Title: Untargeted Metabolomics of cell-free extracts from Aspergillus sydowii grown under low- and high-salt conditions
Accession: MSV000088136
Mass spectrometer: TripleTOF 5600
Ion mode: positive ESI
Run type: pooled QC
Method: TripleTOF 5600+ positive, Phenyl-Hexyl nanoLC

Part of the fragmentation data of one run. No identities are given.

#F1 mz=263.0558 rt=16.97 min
121.025;0.03
139.038;0.07
170.125;0.01
175.114;0.02
202.148;0.04
205.127;0.03
217.136;0.03
217.162;0.03
227.139;0.02
227.154;0.04
235.169;0.02
245.094;0.02
245.151;0.11
263.058;1.00

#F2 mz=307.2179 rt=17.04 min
135.116;0.07
147.123;0.08
149.133;0.08
151.109;0.07
163.111;0.08
204.141;0.07
216.118;0.08
217.137;0.43
219.158;0.54
247.187;0.18
253.198;0.47
265.206;0.16
271.208;1.00
289.218;0.71

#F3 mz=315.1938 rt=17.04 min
123.114;0.09
223.059;0.08
223.120;0.14
251.181;0.09
256.232;0.21
257.229;0.35
269.183;0.15
279.197;0.13
279.232;0.23
294.845;0.07
297.166;0.13
297.190;0.48
297.248;0.07
315.198;1.00

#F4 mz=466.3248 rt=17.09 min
60.058;0.28
271.160;0.18
307.241;0.31
318.233;0.31
335.238;0.51
353.242;0.90
353.260;0.43
354.264;0.21
371.253;0.25
389.272;0.26
412.285;0.37
425.182;1.00
430.308;0.18
466.327;0.81

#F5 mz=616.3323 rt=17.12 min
123.116;0.06
159.061;0.02
201.109;0.06
216.124;0.22
258.170;0.23
274.275;0.04
298.207;0.03
360.166;0.38
362.166;0.02
401.291;0.03
402.214;0.43
442.228;0.05
541.256;0.05
616.334;1.00

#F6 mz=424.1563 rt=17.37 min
265.052;1.00
278.061;0.18
279.068;0.13
283.061;0.90
311.052;0.09
342.124;0.09
353.245;0.24
360.124;0.05
360.156;0.06
360.165;0.06
364.131;0.05
371.260;0.16
378.150;0.42
389.278;0.05

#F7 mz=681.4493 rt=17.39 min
252.112;0.03
253.110;0.03
335.206;0.06
351.211;0.17
352.221;0.07
353.223;1.00
445.208;0.19
681.459;0.06

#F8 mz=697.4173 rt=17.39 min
211.065;0.05
267.087;0.10
351.184;0.04
367.175;0.07
369.194;1.00
387.193;0.03
387.219;0.05
597.335;0.07
697.415;0.32

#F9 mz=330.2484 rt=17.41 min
163.114;0.04
164.116;0.04
193.122;0.07
194.124;0.16
211.132;0.17
212.137;0.34
220.177;0.04
223.130;0.04
272.262;0.04
276.204;0.17
277.216;0.36
284.117;0.04
294.215;1.00
312.223;0.36

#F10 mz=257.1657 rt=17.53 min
140.078;0.04
141.079;0.04
145.122;0.08
151.147;0.04
169.144;0.04
193.148;0.07
195.136;0.34
195.173;0.04
196.143;0.30
197.143;1.00
221.150;0.04
222.198;0.04
239.158;0.03
257.164;0.82

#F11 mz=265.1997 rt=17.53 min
119.085;0.05
159.116;0.03
163.091;0.03
165.073;0.03
217.138;0.85
219.155;1.00
237.172;0.07
245.171;0.28
247.188;0.12
265.198;0.25

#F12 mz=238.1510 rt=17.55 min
123.122;0.06
124.113;0.19
136.052;0.29
146.002;0.03
168.947;0.03
191.143;0.59
192.144;0.04
196.977;0.04
210.149;0.06
218.141;0.15
220.130;0.03
220.159;0.23
220.183;0.03
238.154;1.00

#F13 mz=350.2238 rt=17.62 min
57.035;0.04
133.098;0.09
149.127;0.19
157.120;0.15
211.068;0.11
217.138;0.08
223.098;0.04
251.092;0.08
277.216;0.46
295.228;1.00
297.216;0.26
297.235;0.22

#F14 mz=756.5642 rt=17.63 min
149.133;0.04
155.108;0.07
173.118;0.04
195.136;0.12
195.145;0.05
213.147;0.05
277.220;0.17
295.227;1.00
313.240;0.56
348.241;0.05
355.263;0.39
373.275;0.34
426.173;0.07
426.317;0.07

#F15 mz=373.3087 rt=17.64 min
213.165;0.03
245.155;0.07
319.244;0.08
337.255;0.12
355.263;1.00

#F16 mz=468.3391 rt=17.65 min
60.058;0.23
337.248;0.07
355.263;1.00
356.268;0.07
373.273;0.21
409.160;0.05
409.196;0.07
414.807;0.05
468.338;0.06

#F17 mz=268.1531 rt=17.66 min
172.083;0.03
197.101;0.08
197.113;0.34
206.117;0.62
215.122;1.00
224.127;0.46
233.096;0.06
233.146;0.08
250.189;0.04
268.149;0.08

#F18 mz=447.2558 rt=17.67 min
119.086;0.08
147.066;0.04
337.263;0.03
341.020;0.10
343.015;0.30
355.262;0.05
359.205;0.02
429.181;0.02
429.225;0.06
429.247;0.03
429.283;0.04
431.085;0.05
431.106;0.03
447.250;1.00

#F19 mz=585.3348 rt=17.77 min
123.117;0.03
159.066;0.02
202.107;0.03
216.123;0.47
242.138;0.02
298.206;0.02
324.218;0.03
371.218;0.32
453.289;0.01
585.340;1.00

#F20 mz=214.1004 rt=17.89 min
77.040;0.05
141.001;0.60
158.028;1.00

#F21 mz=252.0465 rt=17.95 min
75.027;0.03
129.071;0.03
130.072;0.04
136.053;0.05
140.041;0.05
188.986;0.03
205.155;0.12
210.948;0.06
216.129;0.06
217.100;0.03
224.067;0.04
228.956;0.05
234.138;1.00

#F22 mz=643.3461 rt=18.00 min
123.114;0.03
159.065;0.02
216.124;0.39
260.113;0.04
298.205;0.02
382.223;0.07
429.223;0.45
455.233;0.02
596.336;0.02
643.340;1.00

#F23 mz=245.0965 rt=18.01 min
129.004;0.04
135.120;0.05
139.110;0.05
153.127;0.05
157.036;0.07
157.120;0.05
157.157;0.05
157.999;0.03
163.059;0.13
199.174;0.03
204.010;0.12
227.153;0.04
227.177;0.05
245.099;1.00

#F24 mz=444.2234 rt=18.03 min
83.048;0.04
115.039;0.04
197.109;0.03
202.103;0.03
213.113;0.05
214.091;0.11
214.126;0.06
270.266;0.04
270.287;0.06
312.181;0.54
312.204;0.05
426.274;0.10
426.319;0.04
444.223;1.00

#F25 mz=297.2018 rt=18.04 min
261.184;0.05
279.231;0.17
281.051;1.00

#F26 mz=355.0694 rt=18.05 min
73.049;0.04
213.165;0.05
245.155;0.03
255.207;0.03
265.952;0.04
266.998;0.36
270.034;0.03
309.015;0.03
309.162;0.04
314.007;0.12
319.252;0.04
320.236;0.07
337.136;0.04
355.071;1.00

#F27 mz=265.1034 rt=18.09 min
91.056;0.04
119.087;0.04
135.062;0.03
215.122;0.03
217.140;1.00
219.156;0.76
245.171;0.28
247.128;0.10
247.187;0.21
265.104;0.83

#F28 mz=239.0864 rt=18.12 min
57.072;0.04
121.104;0.05
123.005;0.10
123.016;0.05
165.009;0.12
175.151;0.07
185.139;0.06
193.045;0.09
203.153;0.09
219.143;0.07
221.156;1.00
239.084;0.49

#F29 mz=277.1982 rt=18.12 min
117.073;0.35
135.117;0.13
149.137;0.12
151.073;0.08
165.126;0.08
188.982;0.27
189.085;0.10
217.142;1.00
219.155;0.62
231.181;0.12
236.071;0.18
241.156;0.14
242.180;0.09
259.164;0.28

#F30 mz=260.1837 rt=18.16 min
113.057;0.09
189.110;0.03
213.107;0.04
215.119;0.03
217.140;1.00
219.157;0.79
237.167;0.06
260.181;0.18
